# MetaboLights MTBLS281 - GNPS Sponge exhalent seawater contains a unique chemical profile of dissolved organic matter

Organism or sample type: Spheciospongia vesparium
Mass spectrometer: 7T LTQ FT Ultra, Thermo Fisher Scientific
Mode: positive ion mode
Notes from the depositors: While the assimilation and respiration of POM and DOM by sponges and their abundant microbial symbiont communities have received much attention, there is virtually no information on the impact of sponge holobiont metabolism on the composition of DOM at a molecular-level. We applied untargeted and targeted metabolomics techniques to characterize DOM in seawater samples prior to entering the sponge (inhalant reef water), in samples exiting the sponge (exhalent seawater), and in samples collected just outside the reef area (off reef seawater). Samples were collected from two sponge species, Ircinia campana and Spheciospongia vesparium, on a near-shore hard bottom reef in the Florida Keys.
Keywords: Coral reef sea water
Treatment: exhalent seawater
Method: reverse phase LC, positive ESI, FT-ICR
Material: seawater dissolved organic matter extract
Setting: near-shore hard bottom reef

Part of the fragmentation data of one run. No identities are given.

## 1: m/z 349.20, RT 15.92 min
202.9764 27
232.9707 23
251.1403 26
257.1721 23
269.2926 25
275.1295 38
285.1574 50
287.1387 36
303.1382 104
304.1321 26
313.1348 107
321.1565 37
331.0573 999
332.1661 28

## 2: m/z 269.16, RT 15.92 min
123.0230 42
147.1580 37
175.1381 39
179.0505 38
187.2076 23
189.1536 28
201.1368 116
209.0221 53
219.0464 54
223.1204 73
227.1785 32
233.0066 106
240.9723 35
251.0400 999

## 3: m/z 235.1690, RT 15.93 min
124.9823 74
133.0704 59
147.1182 96
149.0549 154
161.1593 58
173.0371 66
175.0280 168
176.9718 55
178.9700 204
189.0899 221
193.1123 138
199.0616 68
207.0350 133
217.0770 999

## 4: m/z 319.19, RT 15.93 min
205.0278 25
241.1141 41
245.1092 28
255.2604 56
259.1001 91
261.1663 28
263.0160 26
273.1288 148
275.0091 41
277.1946 32
283.0889 154
291.1447 41
301.0785 999
302.0343 42

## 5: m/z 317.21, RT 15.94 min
189.1727 35
191.0416 27
199.0839 25
207.2073 27
253.0490 41
257.2437 37
269.1481 25
271.1514 137
272.0439 24
273.1707 40
275.1112 44
281.1616 109
289.1704 37
299.1234 999

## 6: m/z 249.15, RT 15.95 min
149.0471 39
161.0950 36
175.0849 45
185.2336 69
187.1415 73
189.0680 136
192.9907 108
203.0858 248
205.0741 69
207.0739 99
213.0627 58
221.0251 95
231.0343 999
231.9851 72

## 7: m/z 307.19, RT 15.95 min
218.9524 31
233.1386 50
235.2033 35
242.9886 40
245.1904 39
247.0696 83
249.2032 42
251.1506 62
261.1010 159
271.1042 151
274.9811 45
279.0682 67
289.0519 999
289.7181 94

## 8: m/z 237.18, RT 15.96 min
147.1382 37
149.1456 24
163.1221 78
165.0274 81
177.0432 77
179.1097 36
181.0448 49
191.0033 187
195.0936 69
200.9861 47
209.1949 64
219.0567 999
220.1147 44
222.0622 28

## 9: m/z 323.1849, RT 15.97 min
235.0937 37
249.2547 35
259.1177 53
263.1530 42
267.1641 30
269.2303 33
277.1657 141
279.1257 36
281.1813 33
287.0900 211
295.1420 55
304.3780 45
305.0918 999
306.2453 34

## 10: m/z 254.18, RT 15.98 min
87.9376 48
102.0117 35
130.0761 28
148.0965 78
149.1287 31
162.0392 81
180.1154 56
194.0195 70
208.1421 92
212.1426 44
218.1531 58
225.9524 52
236.0383 999
237.1018 82

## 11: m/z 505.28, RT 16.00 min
341.1860 41
377.0587 104
379.1747 40
425.2103 40
441.1162 56
443.1773 64
445.2235 64
451.3525 74
459.1917 135
469.0547 336
470.1987 48
477.2830 49
487.1123 999
488.1365 163

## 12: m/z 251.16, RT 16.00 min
123.0006 57
165.0070 67
177.0498 52
189.1514 66
191.0739 82
201.1026 123
203.2413 52
205.1114 166
207.0731 61
208.9738 114
215.0650 95
223.0346 80
233.0306 999
233.9723 55

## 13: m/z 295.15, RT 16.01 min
175.0917 31
216.9667 37
221.0045 44
231.1102 27
235.0427 90
249.0544 236
251.1555 48
253.1517 66
259.0813 164
263.0471 31
267.0392 53
276.0983 80
277.0727 999
278.2176 59

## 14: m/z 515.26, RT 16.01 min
331.1716 161
359.1591 243
387.1885 60
417.3603 28
433.1342 68
435.0691 35
443.2798 31
447.4725 29
469.1979 132
471.2757 89
479.2808 161
483.4469 29
497.1256 999
497.9776 68

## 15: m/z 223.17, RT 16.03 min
135.0281 112
139.0880 24
148.9608 25
163.1057 322
177.0314 122
181.0117 33
187.1864 108
195.0068 34
205.0340 999

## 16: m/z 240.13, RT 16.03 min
116.9244 51
128.0178 44
162.9768 323
164.0459 999
180.0335 29
183.8290 25
194.1405 72
195.0665 45
198.1634 37
204.1055 25
212.2385 45
221.9790 248
222.9632 29
240.1295 127

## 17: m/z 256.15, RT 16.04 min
87.9645 77
179.2284 69
181.0602 395
181.8864 66
196.1613 87
196.9074 131
211.1133 133
213.9149 83
220.1858 151
228.0107 91
228.7462 83
237.0497 95
237.9930 999
239.0545 424

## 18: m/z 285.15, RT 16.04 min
197.0244 422
215.0648 42
219.1267 58
223.0782 182
225.0202 76
231.1366 47
233.1022 149
239.0645 125
240.0558 62
243.1913 76
249.1694 102
257.1490 78
267.0900 999
268.0722 53

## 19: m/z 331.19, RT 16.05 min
233.1168 21
257.0791 49
267.1069 54
269.0847 58
271.1537 48
275.2275 32
277.1800 37
285.1810 179
287.0773 51
295.1711 212
299.1137 21
303.3449 26
313.1071 999
314.0666 41

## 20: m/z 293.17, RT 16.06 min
211.0172 36
214.9252 45
219.0953 111
220.1452 46
229.0758 59
233.0713 146
235.1178 54
247.1622 223
249.0847 49
257.1360 150
261.1534 40
265.1289 65
275.0743 999
276.1782 38

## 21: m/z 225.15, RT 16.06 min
123.0068 110
137.0337 33
147.1125 31
149.1624 31
151.1472 32
165.0531 39
179.0438 54
181.0410 32
183.0590 63
189.0833 69
193.0252 27
197.0451 51
206.1710 31
207.0659 999

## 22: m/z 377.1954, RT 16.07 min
249.2120 77
275.2730 45
313.2883 60
317.1207 83
323.0549 62
331.1158 198
332.1223 50
333.0761 64
340.2730 56
341.0580 154
349.2892 45
358.1186 172
359.1065 999
360.1164 70

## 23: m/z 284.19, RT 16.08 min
220.2774 64
223.0453 54
224.2241 70
238.1356 168
239.0871 502
240.0122 65
241.1727 84
248.0926 263
248.9880 60
252.1624 77
256.2796 102
266.1059 999
267.0172 417
284.1928 205

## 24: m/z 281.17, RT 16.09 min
156.9845 28
199.0978 29
217.0925 57
219.1391 26
221.0141 63
235.0857 148
237.0586 21
239.1676 50
245.0470 131
249.2577 84
253.2192 109
263.0942 999
263.9892 41
281.1681 65

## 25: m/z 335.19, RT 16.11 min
207.0257 32
257.0798 24
261.1631 49
271.1382 43
273.0272 29
275.0471 59
276.9619 24
281.0990 40
289.0655 171
291.1014 42
299.0312 182
305.2188 24
317.0888 999
317.8541 43

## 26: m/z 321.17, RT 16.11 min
229.1801 37
245.2387 31
247.1081 52
257.1255 84
259.2538 44
261.1675 90
262.9948 42
275.0753 219
277.1275 65
279.2715 54
285.1194 165
289.1772 52
293.0315 35
303.0861 999

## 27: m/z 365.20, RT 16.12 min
237.2078 31
247.1082 44
275.1756 32
301.0577 64
305.0978 87
319.1375 150
320.0426 49
321.1353 52
329.1354 216
333.0187 28
337.2213 32
346.2031 155
347.0181 999
348.1732 83

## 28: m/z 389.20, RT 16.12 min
207.1313 24
285.1895 24
301.2450 37
315.0214 29
325.3091 27
330.7437 61
335.2693 27
343.1390 165
343.9687 61
345.1796 62
345.9662 38
353.0988 211
371.1162 999
372.2388 50

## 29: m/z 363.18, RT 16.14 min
217.2101 36
235.1623 141
283.2138 34
298.9944 94
301.0487 49
303.0544 50
316.0927 33
317.0908 215
318.1257 54
319.2051 61
327.0730 183
335.0298 48
344.1063 88
345.0895 999

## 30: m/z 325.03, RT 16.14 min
212.1140 36
251.1010 30
261.1661 29
263.2724 23
265.1241 54
268.1500 999
269.1057 255
279.0388 109
281.0397 36
289.1697 132
293.0237 60
297.0886 38
306.1881 109
307.0743 694

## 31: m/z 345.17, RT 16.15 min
271.0496 49
281.0674 29
282.9208 44
285.2507 34
291.2471 52
299.0417 159
300.1805 35
301.2084 53
303.1801 34
309.1606 148
316.9837 40
326.3309 28
327.0845 999
328.0467 47

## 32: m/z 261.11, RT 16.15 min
174.9039 47
187.0569 63
199.1413 41
201.0448 179
203.1008 70
204.9976 74
215.1130 273
217.2021 96
219.0566 182
225.0479 59
229.0873 49
233.1103 141
242.1935 75
243.0589 999

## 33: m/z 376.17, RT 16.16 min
121.9837 62
312.1137 999
313.0941 41
329.1159 34
330.0722 30
331.0433 53
334.0747 20
338.9519 24
348.3194 24
357.1482 156
358.1518 382
359.0627 77

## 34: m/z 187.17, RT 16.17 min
81.0474 26
83.0161 65
84.9012 22
95.0537 94
97.0162 33
131.0540 25
141.0835 21
144.9371 119
151.1072 437
159.0995 64
169.0503 999

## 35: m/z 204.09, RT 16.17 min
83.8853 30
85.1029 32
125.9164 617
138.0217 89
143.9499 77
145.0122 31
158.1915 26
159.0661 34
161.9973 114
167.9905 377
175.0944 43
176.0319 161
186.0714 999
189.1376 29

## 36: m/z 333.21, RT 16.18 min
207.1562 33
253.0675 29
255.2182 40
259.1079 47
269.2491 53
271.1412 60
273.1515 53
287.1718 187
289.1992 44
291.1076 32
297.1308 161
305.0853 53
315.0954 999
316.3458 30

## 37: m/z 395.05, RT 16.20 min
249.1407 102
267.0780 38
289.1244 61
330.9506 93
332.1727 35
335.1373 34
336.8896 35
347.9958 35
349.1029 229
350.1901 94
359.0775 163
376.0814 156
377.0805 999
377.9331 49

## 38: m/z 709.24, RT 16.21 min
318.2051 72
553.3228 77
555.0836 128
619.9631 67
647.0813 91
651.1728 67
663.2769 70
664.2445 92
665.2915 123
673.1612 211
677.5133 80
690.4268 67
691.1498 999
700.0815 83

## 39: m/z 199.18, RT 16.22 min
72.0543 37
73.9186 999
99.9126 432
116.9026 94
121.0192 23
143.1225 27
153.0876 46
157.1306 41
171.1157 44
181.0524 143
184.2240 23

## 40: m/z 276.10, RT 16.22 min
177.0552 88
202.1546 66
216.1578 63
216.9338 62
229.1455 56
230.0398 203
231.1368 57
234.1113 253
240.0812 119
247.1083 66
248.1777 145
257.1496 217
258.0887 999
259.1413 130

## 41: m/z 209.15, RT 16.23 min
98.9794 24
112.9246 26
121.1271 35
124.9547 31
149.1722 77
150.9996 58
152.9500 74
162.9939 100
165.1192 28
167.0293 85
173.1859 38
181.1531 105
191.0631 999
191.9368 30

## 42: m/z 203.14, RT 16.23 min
92.9787 38
105.0465 77
118.9687 82
133.0059 64
142.9515 55
145.0090 334
147.0959 66
157.0549 102
159.0924 45
161.0515 63
175.0332 52
185.0851 999

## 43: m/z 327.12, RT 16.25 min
221.0494 165
222.9671 21
235.0095 96
237.0704 53
246.9661 106
249.0510 31
263.0479 79
265.1569 44
267.0569 65
281.0847 999
291.1456 70
309.0904 796

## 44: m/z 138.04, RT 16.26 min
81.9428 38
93.0000 54
95.0384 142
95.9221 999
96.8755 480
109.1326 143
109.9975 533
111.1502 73
119.9970 741
121.1304 342

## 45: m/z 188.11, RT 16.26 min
54.9552 83
85.9256 53
102.0590 153
103.9195 246
114.0073 508
126.0078 86
127.9889 161
130.9977 51
131.9474 317
142.0076 83
145.9687 999
152.0523 40
160.0811 86
170.0310 583

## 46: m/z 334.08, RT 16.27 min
272.1026 210
287.2145 152
288.1013 367
289.2342 244
298.1807 166
305.0432 178
306.1107 366
315.0685 999
316.1892 983
317.1071 184

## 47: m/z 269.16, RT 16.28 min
173.0551 32
179.0850 70
186.9941 40
189.2166 33
195.0136 39
199.0648 66
201.1416 109
209.1234 66
219.1765 56
223.0111 108
226.9894 43
233.1108 100
241.1014 32
251.0666 999

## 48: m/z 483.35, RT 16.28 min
175.0300 161
232.9031 161
290.8910 128
407.1418 61
419.1688 83
420.8882 47
423.0013 73
437.2140 155
438.1106 118
439.2630 122
447.1418 335
448.1911 66
464.9880 999
466.0931 144

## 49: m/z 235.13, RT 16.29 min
145.0386 163
147.1311 149
149.0857 102
151.0225 160
165.1326 79
175.0411 303
177.1231 85
179.0002 187
189.0919 394
193.0719 111
199.1045 81
207.1149 526
217.0334 999
235.1310 219

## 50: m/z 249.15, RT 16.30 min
146.8879 47
161.0466 72
175.2079 48
185.0575 41
187.1257 44
189.2045 90
191.1932 36
193.0446 150
200.1351 149
203.2167 189
205.0375 57
213.0675 91
221.0204 79
230.9813 999

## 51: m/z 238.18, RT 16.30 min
178.1040 28
191.9775 52
196.1321 31
202.2337 46
203.1517 999
210.1627 47
220.0597 432
220.9680 48

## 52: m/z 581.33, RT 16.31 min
303.2089 85
304.3025 46
435.0327 68
440.9140 47
453.3452 72
516.9055 62
526.6307 84
535.0388 67
537.3246 161
545.1984 124
553.4625 58
563.0667 999
564.2159 182
572.6404 71

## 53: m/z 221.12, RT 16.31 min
121.0902 30
137.0211 966
161.0196 160
163.0821 33
164.8267 55
174.9603 195
177.0775 83
179.1295 126
184.9164 49
189.1097 40
193.0923 150
203.0489 999
204.1106 38
206.0281 33

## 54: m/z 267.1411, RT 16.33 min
189.2277 50
191.9946 33
195.2260 59
198.1010 29
203.1076 78
205.0732 38
207.2023 123
217.1035 36
221.1034 151
222.8932 34
225.2429 36
231.2027 31
238.9566 125
249.0838 999

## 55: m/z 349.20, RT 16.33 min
175.0392 37
180.0321 59
257.2482 52
275.1966 62
285.1973 163
287.3324 54
289.1623 70
303.0649 129
305.2970 50
312.2096 52
313.0962 126
321.1008 111
330.3382 42
331.1090 999

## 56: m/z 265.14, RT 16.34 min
177.2092 67
195.2226 71
201.0335 192
205.0092 86
208.0820 115
210.1727 72
215.2640 100
219.1665 268
221.0720 79
223.0767 173
233.2050 107
237.0492 378
247.0310 999
248.2595 96

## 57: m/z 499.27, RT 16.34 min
359.2796 54
361.2344 43
371.2601 87
372.2989 79
411.1798 66
434.6781 48
441.0546 52
453.1820 156
455.2399 185
462.8778 141
463.4012 141
480.4890 63
481.1093 999
482.1423 84

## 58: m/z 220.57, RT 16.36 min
96.1131 205
115.1218 143
137.0876 411
152.1402 272
160.1952 119
177.9263 222
179.1416 225
188.9425 325
193.1426 675
202.1346 575
202.9816 357
204.0834 124
205.1584 720
205.9684 999

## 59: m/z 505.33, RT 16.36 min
273.1547 54
331.2722 87
371.2307 122
377.2181 114
389.3980 115
433.1871 59
441.1397 78
445.9861 63
447.3741 454
461.3260 82
468.9904 72
469.5195 61
487.0597 999
487.7588 91

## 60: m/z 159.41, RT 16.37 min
84.9515 119
96.9042 742
98.1186 74
114.9937 102
117.0027 179
118.0833 25
131.0342 999
142.0368 49
144.0943 159
